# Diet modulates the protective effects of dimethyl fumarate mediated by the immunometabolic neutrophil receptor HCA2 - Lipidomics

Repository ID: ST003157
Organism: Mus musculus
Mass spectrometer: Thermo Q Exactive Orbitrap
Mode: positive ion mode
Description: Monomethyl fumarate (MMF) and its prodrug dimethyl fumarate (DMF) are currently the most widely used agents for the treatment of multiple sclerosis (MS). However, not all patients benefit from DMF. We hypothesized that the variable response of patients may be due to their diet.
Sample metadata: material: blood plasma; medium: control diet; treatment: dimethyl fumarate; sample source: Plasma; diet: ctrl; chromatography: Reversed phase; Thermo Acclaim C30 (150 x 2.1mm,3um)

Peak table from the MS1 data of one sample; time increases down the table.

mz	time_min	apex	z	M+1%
842.5654	9.39	6.4e6	-	-
848.5367	9.39	6.2e6	-	-
846.5968	9.39	5.0e6	1	64
829.6764	9.39	1.9e6	-	-
842.6270	9.46	8.2e6	1	59
1663.1522	9.51	6.0e6	-	-
575.5014	9.51	5.7e6	1	38
1587.2064	9.51	5.4e6	1	82
868.6430	9.51	2.0e6	1	56
1645.1174	9.57	6.1e6	1	94
751.5988	9.57	4.9e6	-	-
1499.1717	9.57	3.6e6	1	95
1639.1570	9.57	2.5e6	-	-
2662.6750	9.57	2.4e6	-	-
1679.1440	9.57	2.0e6	1	89
869.5511	9.57	1.5e6	-	-
1721.1519	9.57	9.2e5	-	-
2685.6571	9.57	9.1e5	-	-
1630.1817	9.57	7.8e5	-	-
1695.1352	9.64	8.3e6	1	87
1576.1641	9.64	7.6e6	1	93
1796.0957	9.64	6.6e6	1	99
1602.1806	9.64	6.2e6	1	94
2677.7032	9.64	5.2e6	1	182
1572.2150	9.64	4.7e6	-	-
341.3039	9.64	3.2e6	-	-
1600.1655	9.64	2.2e6	1	113
2682.6666	9.64	2.0e6	-	-
1627.1843	9.64	1.6e6	-	-
2559.6949	9.64	1.5e6	-	-
1495.1458	9.64	1.4e6	-	-
1631.1007	9.64	1.0e6	-	-
2581.6822	9.64	1.0e6	-	-
653.5493	9.64	9.3e5	-	-
780.5911	9.64	6.4e5	-	-
742.5376	9.70	8.5e6	1	50
1519.1798	9.70	7.4e6	-	-
1618.1745	9.70	6.3e6	1	81
860.6163	9.70	5.7e6	1	55
601.5184	9.70	4.4e6	-	-
1521.1855	9.70	3.6e6	-	-
1693.1227	9.70	3.2e6	1	112
1530.1462	9.70	2.9e6	1	87
1524.1314	9.70	1.9e6	-	-
716.5568	9.70	1.7e6	-	-
607.5093	9.70	1.3e6	-	-
1504.1302	9.70	1.0e6	-	-
830.5646	9.74	8.5e6	-	-
692.5579	9.74	3.8e6	1	39
1556.1656	9.74	3.2e6	1	85
931.5239	9.74	3.1e6	1	53
1653.1306	9.74	1.8e6	-	-
1818.0790	9.74	1.8e6	1	90
1716.1040	9.74	1.4e6	1	75
1526.1979	9.74	1.1e6	-	-
1655.1348	9.74	1.1e6	-	-
999.5141	9.74	7.2e5	-	-
788.5562	9.80	9.7e6	1	50
774.5438	9.80	7.2e6	1	43
1580.1631	9.80	5.5e6	1	92
840.5867	9.80	3.6e6	1	49
814.5708	9.80	3.5e6	1	62
1606.1778	9.80	3.2e6	-	-
1750.1201	9.80	3.1e6	-	-
1648.1421	9.80	2.2e6	1	64
1683.1384	9.80	2.1e6	1	110
743.6078	9.80	1.7e6	1	39
1599.1507	9.80	9.8e5	-	-
1706.1257	9.80	9.7e5	-	-
822.5395	9.80	9.6e5	1	60
1703.1149	9.80	6.9e5	1	92
769.5537	9.80	6.1e5	-	-
615.4990	9.80	5.0e5	-	-
829.6179	9.86	7.9e6	1	59
863.5634	9.86	7.4e6	1	54
1659.1417	9.86	2.2e6	1	101
1743.1425	9.86	1.5e6	-	-
843.5816	9.86	1.2e6	-	-
1728.1220	9.86	1.1e6	-	-
637.4811	9.86	9.0e5	-	-
632.5232	9.86	9.0e5	-	-
1692.1067	9.86	8.0e5	-	-
1681.1251	9.86	7.5e5	1	142
1198.3610	9.86	5.7e5	-	-
885.5459	9.91	6.3e6	1	84
812.5452	9.91	3.2e6	1	47
874.5550	9.91	2.8e6	1	43
844.5828	9.91	2.8e6	1	55
907.5282	9.91	2.6e6	1	50
1448.0345	9.91	2.4e6	-	-
828.5486	9.91	1.5e6	-	-
975.5173	9.91	8.5e5	-	-
256.2991	9.91	3.1e5	-	-
570.5471	9.97	7.8e6	1	37
708.5111	9.97	7.5e6	1	48
721.5067	9.97	6.1e6	-	-
722.5022	9.97	6.1e6	-	-
844.6210	9.97	5.3e6	1	61
701.4088	9.97	5.0e6	1	51
726.4621	9.97	4.4e6	-	-
439.2029	9.97	3.5e6	-	-
1482.0168	9.97	2.8e6	-	-
1439.0442	9.97	2.1e6	-	-
733.5502	9.97	1.9e6	-	-
667.4428	9.97	1.7e6	-	-
1442.9966	9.97	1.4e6	-	-
1495.0252	9.97	1.3e6	1	99
1445.0048	9.97	8.0e5	-	-
1422.0181	9.97	6.6e5	-	-
942.5403	9.97	5.3e5	-	-
750.5437	10.02	7.0e6	1	48
687.4950	10.02	4.9e6	1	47
682.5390	10.02	4.9e6	1	42
651.5354	10.02	3.4e6	1	54
867.5833	10.02	1.8e6	-	-
609.5237	10.02	1.4e6	-	-
848.5357	10.02	1.2e6	1	52
872.5394	10.02	1.0e6	-	-
850.5564	10.02	6.4e5	-	-
1457.0122	10.07	5.0e6	1	95
764.5579	10.07	3.4e6	1	43
886.6304	10.07	2.3e6	1	48
1435.0314	10.07	1.9e6	-	-
776.5559	10.07	1.1e6	-	-
862.5544	10.11	6.3e6	-	-
1540.1714	10.11	6.3e6	1	91
1536.1766	10.11	2.7e6	1	132
1574.1515	10.11	1.5e6	-	-
900.5689	10.11	1.3e6	1	68
1526.1499	10.11	9.5e5	1	77
1544.1661	10.18	4.8e6	1	98
1582.1803	10.18	2.9e6	1	109
1556.1646	10.18	2.6e6	1	73
1552.1690	10.18	2.6e6	1	87
884.5741	10.18	1.7e6	-	-
740.5573	10.18	1.7e6	-	-
1576.1618	10.18	1.5e6	-	-
1679.6844	10.30	8.8e6	-	-
1644.1930	10.30	7.6e6	-	-
924.5699	10.30	6.6e6	1	52
1619.1773	10.30	5.6e6	-	-
1646.2005	10.30	5.3e6	1	58
872.5546	10.30	4.6e6	-	-
1585.1324	10.30	3.4e6	-	-
1666.1748	10.30	3.0e6	1	99
1649.1652	10.30	2.2e6	-	-
882.5957	10.30	2.0e6	-	-
1625.1587	10.30	1.8e6	1	85
1600.1624	10.30	1.8e6	1	112
1615.1490	10.30	1.3e6	-	-
1273.3793	10.35	8.1e6	2	190
1565.2012	10.35	7.9e6	-	-
1578.1808	10.35	7.7e6	1	116
2057.9606	10.35	6.8e6	-	-
2058.4570	10.35	5.5e6	-	-
1640.1638	10.35	4.9e6	1	145
1262.8898	10.35	4.7e6	-	-
906.6037	10.35	4.3e6	-	-
1641.6648	10.35	3.6e6	-	-
1223.3604	10.35	2.9e6	2	188
1212.8716	10.35	2.3e6	-	-
845.5894	10.35	2.2e6	-	-
1655.2106	10.35	2.1e6	-	-
833.6525	10.35	1.9e6	-	-
2055.9621	10.35	1.5e6	-	-
629.5498	10.40	9.5e6	1	44
753.5866	10.40	4.4e6	-	-
1454.8723	10.40	2.4e6	-	-
1492.1102	10.40	1.4e6	-	-
1554.1661	10.47	2.4e6	1	93
1661.1573	10.47	2.2e6	1	71
1604.6573	10.47	2.1e6	-	-
1608.6514	10.47	9.6e5	-	-
1586.1359	10.52	5.9e6	1	88
828.6100	10.52	5.6e6	-	-
843.5826	10.52	5.2e6	1	55
1504.1664	10.52	4.9e6	1	77
1428.8538	10.52	4.3e6	-	-
700.5255	10.52	2.8e6	-	-
1530.1540	10.52	2.8e6	-	-
1199.3615	10.52	2.5e6	2	219
1946.9344	10.52	2.4e6	1	140
1528.1655	10.52	2.3e6	1	105
2375.7326	10.52	2.3e6	1	129
2351.7312	10.52	1.8e6	-	-
1149.3500	10.52	1.8e6	2	157
1564.1317	10.52	1.4e6	-	-
1540.1292	10.52	1.1e6	-	-
2363.7239	10.52	1.1e6	-	-
1532.1574	10.57	8.7e6	1	62
1151.8668	10.57	7.7e6	-	-
2339.7285	10.57	6.8e6	-	-
658.5399	10.57	5.4e6	-	-
1921.9318	10.57	5.3e6	-	-
1579.6524	10.57	5.2e6	1	72
2340.2319	10.57	4.8e6	1	35
2327.7275	10.57	3.9e6	1	86
1948.4499	10.57	3.8e6	1	83
1568.6607	10.57	3.7e6	-	-
1958.9397	10.57	3.1e6	2	208
823.6041	10.57	2.3e6	1	64
1566.1406	10.57	2.0e6	-	-
2338.7229	10.57	1.9e6	-	-
2325.7115	10.57	1.6e6	-	-
1163.8614	10.63	6.1e6	-	-
1610.1299	10.63	4.1e6	1	93
798.5435	10.63	3.4e6	-	-
1956.4275	10.63	3.2e6	1	113
1571.6313	10.63	1.3e6	-	-
850.5522	10.69	7.3e6	1	45
1556.1557	10.69	5.6e6	1	50
1175.8640	10.69	5.5e6	2	75
1556.6609	10.69	4.8e6	-	-
1164.3618	10.69	3.4e6	-	-
1578.1478	10.69	1.7e6	-	-
1563.1401	10.69	1.2e6	-	-
1212.8719	10.73	6.8e6	-	-
1480.8880	10.73	6.1e6	1	98
1582.1765	10.73	4.2e6	-	-
2379.7594	10.73	4.0e6	-	-
2377.7439	10.73	3.8e6	-	-
1610.6401	10.73	2.1e6	2	178
1602.1453	10.80	9.0e6	1	77
2024.4746	10.80	5.9e6	2	128
2022.4610	10.80	5.8e6	-	-
2022.9669	10.80	5.7e6	-	-
2416.2642	10.80	5.6e6	1	102
2000.9821	10.80	5.2e6	-	-
603.5354	10.80	4.7e6	1	54
2012.4757	10.80	4.4e6	1	103
2013.9927	10.80	4.4e6	-	-
2414.7619	10.80	2.0e6	1	168
2422.7620	10.80	1.5e6	-	-
2443.2804	10.85	7.1e6	1	26
2027.4953	10.85	6.3e6	-	-
2847.0799	10.85	3.5e6	-	-
2426.7590	10.85	3.2e6	2	165
2439.7638	10.85	3.1e6	2	250
1635.1593	10.85	2.2e6	1	158
2457.7628	10.85	2.2e6	-	-
732.5893	10.85	1.8e6	-	-
2035.9768	10.91	8.8e6	2	153
2046.9706	10.91	6.7e6	2	297
2443.7804	10.91	4.9e6	1	51
810.7482	10.91	3.2e6	-	-
2466.7824	10.91	2.7e6	-	-
2464.7671	10.91	2.3e6	2	154
2461.7513	10.91	1.6e6	-	-
2045.4659	10.91	1.3e6	-	-
1226.8875	10.95	9.2e6	2	74
2082.4695	10.95	5.3e6	-	-
2060.9730	10.95	4.7e6	-	-
2061.4808	10.95	3.9e6	-	-
1677.6727	10.95	3.9e6	-	-
822.0882	10.95	2.8e6	-	-
1676.1710	10.95	2.1e6	-	-
2034.9720	10.95	2.1e6	-	-
2056.4528	10.95	1.5e6	-	-
1619.6861	11.01	5.7e6	-	-
796.6178	11.01	4.7e6	1	55
848.6168	11.01	4.1e6	-	-
2406.7765	11.07	7.1e6	-	-
1607.6791	11.07	6.1e6	2	97
1999.4726	11.07	5.8e6	2	204
2404.2680	11.07	5.6e6	2	194
2407.2841	11.07	5.2e6	-	-
1998.9742	11.07	5.1e6	-	-
634.5402	11.07	4.5e6	1	45
748.5867	11.07	3.2e6	-	-
1214.8885	11.07	2.7e6	-	-
1546.1793	11.11	9.5e6	1	130
1978.9763	11.11	7.7e6	-	-
786.7204	11.11	7.6e6	-	-
1599.6528	11.11	5.7e6	-	-
2763.5725	11.11	4.5e6	1	95
797.5937	11.11	3.5e6	-	-
1984.9694	11.11	3.2e6	-	-
2377.7722	11.11	3.0e6	1	109
786.8285	11.11	2.4e6	-	-
1549.1912	11.11	2.1e6	-	-
2389.7591	11.11	1.8e6	-	-
2408.7764	11.11	1.6e6	-	-
1583.1855	11.17	9.2e6	2	197
2752.0947	11.17	7.4e6	-	-
1964.9941	11.17	7.4e6	2	242
2773.5684	11.17	5.6e6	1	133
1571.9811	11.17	5.4e6	1	98
2763.0788	11.17	5.1e6	1	90
1572.4090	11.17	4.7e6	1	106
2368.7795	11.17	4.3e6	2	261
787.4850	11.17	3.6e6	-	-
1585.6951	11.17	3.4e6	-	-
2643.6363	11.17	2.7e6	-	-
393.2934	11.17	2.7e6	-	-
393.0426	11.17	2.5e6	2	45
1985.4667	11.17	2.0e6	-	-
2642.9662	11.17	1.7e6	-	-
262.0845	11.17	1.3e6	-	-
269.9179	11.17	1.2e6	-	-
269.8462	11.17	1.1e6	-	-
264.4713	11.17	9.9e5	-	-
264.7501	11.17	8.2e5	-	-
1975.9795	11.22	6.3e6	2	266
2773.0713	11.22	4.6e6	1	180
264.5272	11.22	2.5e6	-	-
264.5827	11.22	2.0e6	-	-
264.6937	11.22	1.0e6	-	-
1604.1984	11.27	4.7e6	1	85
798.0893	11.27	4.0e6	-	-
2372.7740	11.27	4.0e6	-	-
2776.5618	11.27	3.2e6	-	-
2373.2572	11.27	2.0e6	-	-
2414.2624	11.27	1.9e6	-	-
2020.9669	11.27	1.9e6	2	237
1560.1934	11.27	1.3e6	-	-
1586.1572	11.32	5.2e6	-	-
1586.6598	11.32	2.9e6	-	-
1980.4735	11.32	2.3e6	-	-
1626.1757	11.32	1.7e6	-	-
2417.2409	11.32	1.6e6	-	-
2017.9524	11.32	1.6e6	-	-
2034.4766	11.32	1.3e6	-	-
1576.1246	11.36	4.8e6	1	124
605.5508	11.36	3.7e6	1	39
637.5546	11.36	3.1e6	1	49
790.5324	11.36	2.7e6	-	-
1628.1697	11.36	2.4e6	2	178
1213.3780	11.36	2.2e6	2	123
2023.9506	11.36	1.9e6	1	79
1569.1685	11.36	1.8e6	-	-
1624.1781	11.36	1.7e6	-	-
853.6107	11.36	1.7e6	1	63
1644.1651	11.36	1.5e6	1	87
753.6124	11.36	1.4e6	-	-
1610.1535	11.36	1.1e6	-	-
1631.6541	11.36	1.1e6	-	-
1651.1629	11.36	9.9e5	-	-
882.6025	11.36	8.8e5	-	-
1215.8930	11.36	5.7e5	-	-
1662.1624	11.40	4.5e6	1	113
824.5569	11.40	4.2e6	1	49
1235.3760	11.40	3.4e6	2	132
809.0856	11.40	3.3e6	1	34
1599.1086	11.40	2.2e6	-	-
840.5872	11.40	1.6e6	-	-
1269.8697	11.40	1.6e6	2	79
1468.8903	11.40	1.5e6	1	86
1215.3894	11.40	1.2e6	-	-
1666.1385	11.40	1.1e6	-	-
1188.8764	11.40	1.1e6	-	-
749.5075	11.40	9.0e5	-	-
1687.1686	11.40	8.0e5	-	-
1490.8709	11.40	7.4e5	1	73
1616.1521	11.40	7.2e5	-	-
1303.8576	11.40	6.6e5	-	-
1697.1564	11.40	6.4e5	-	-
1243.8716	11.40	4.6e5	-	-
827.5894	11.45	2.4e6	1	43
890.5882	11.45	1.2e6	1	46
611.5413	11.45	1.1e6	-	-
1640.1208	11.45	1.0e6	-	-
831.6376	11.45	9.9e5	-	-
1656.1946	11.45	8.8e5	1	113
1634.2159	11.45	8.1e5	1	105
1730.1465	11.45	7.1e5	-	-
870.5980	11.50	4.0e6	1	47
944.5586	11.50	2.6e6	1	47
893.5604	11.50	1.9e6	1	57
771.6424	11.50	1.3e6	1	49
866.5396	11.50	1.3e6	1	48
1012.5451	11.50	1.1e6	1	67
1449.0905	11.50	9.1e5	-	-
938.5857	11.50	5.6e5	-	-
958.5725	11.50	3.7e5	-	-
934.5319	11.50	3.7e5	-	-
745.6233	11.56	4.6e6	1	43
900.5717	11.56	1.8e6	1	50
870.6605	11.56	1.5e6	-	-
758.6056	11.56	9.5e5	-	-
1517.9429	11.56	9.1e5	1	92
1500.9165	11.56	7.7e5	-	-
1080.5314	11.56	6.9e5	-	-
804.5509	11.56	6.4e5	1	48
1207.3963	11.56	4.2e5	-	-
1527.1492	11.56	3.8e5	-	-
256.2996	11.56	3.1e5	-	-
835.6660	11.61	2.9e6	-	-
740.5567	11.61	2.6e6	1	46
826.6208	11.61	1.8e6	-	-
1475.1062	11.61	1.5e6	1	108
1575.1139	11.61	1.5e6	-	-
1442.8735	11.61	1.4e6	1	79
780.5515	11.61	1.1e6	1	59
767.6060	11.61	1.1e6	-	-
856.5809	11.61	9.8e5	1	58
857.6496	11.61	9.5e5	-	-
1464.8570	11.61	7.8e5	1	75
886.5913	11.61	7.6e5	-	-
828.5557	11.61	4.0e5	-	-
888.6502	11.61	3.2e5	-	-
